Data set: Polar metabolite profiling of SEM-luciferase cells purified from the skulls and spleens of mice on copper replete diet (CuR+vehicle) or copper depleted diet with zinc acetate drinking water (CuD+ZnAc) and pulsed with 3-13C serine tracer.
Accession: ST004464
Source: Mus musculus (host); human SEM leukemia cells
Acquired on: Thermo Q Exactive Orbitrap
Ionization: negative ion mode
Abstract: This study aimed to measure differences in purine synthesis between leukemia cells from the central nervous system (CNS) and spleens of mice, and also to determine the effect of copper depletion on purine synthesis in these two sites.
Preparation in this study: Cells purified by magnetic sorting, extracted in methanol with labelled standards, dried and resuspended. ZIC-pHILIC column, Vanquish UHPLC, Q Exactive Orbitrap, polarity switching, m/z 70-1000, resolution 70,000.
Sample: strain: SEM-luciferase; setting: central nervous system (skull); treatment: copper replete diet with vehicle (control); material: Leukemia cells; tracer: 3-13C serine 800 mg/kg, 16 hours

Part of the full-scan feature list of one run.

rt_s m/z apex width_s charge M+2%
282 141.985 1.6e6 16 - -
282 241.975 1.0e6 19 - -
283 394.760 2.2e6 36 - -
283 258.012 1.8e6 7 - -
283 147.015 1.2e6 19 - -
283 512.045 1.1e6 8 - -
283 382.949 8.9e5 18 - -
285 116.072 1.9e6 19 - -
285 136.041 1.6e6 45 - -
285 618.958 1.6e6 25 - -
285 214.996 1.1e6 13 - -
286 910.022 3.1e6 21 1 -
286 198.015 1.6e6 27 - -
286 316.041 7.7e5 9 - -
287 176.018 9.0e5 9 - -
289 791.019 1.8e6 51 - -
289 108.004 8.3e5 7 - -
292 707.146 2.0e6 73 1 -
292 394.917 1.7e6 13 - -
292 257.956 1.5e6 15 - -
292 176.093 1.0e6 16 - -
292 85.005 8.7e5 24 - -
293 161.036 1.9e6 41 - -
293 625.952 9.2e5 8 - -
293 394.902 7.2e5 10 - -
294 380.988 1.1e6 32 - -
294 119.035 6.4e5 7 - -
295 258.091 2.2e6 17 - -
295 395.175 1.9e6 13 - -
295 230.009 8.4e5 24 - -
297 87.009 8.3e5 17 - -
297 178.988 7.6e5 7 - -
298 492.934 1.2e6 13 - -
298 122.025 8.6e5 10 - -
298 216.015 7.2e5 7 - -
298 230.995 4.5e5 8 - -
300 154.058 2.0e6 25 - -
300 218.104 1.6e6 39 - -
300 761.973 8.1e5 24 - -
300 343.968 7.3e5 17 - -
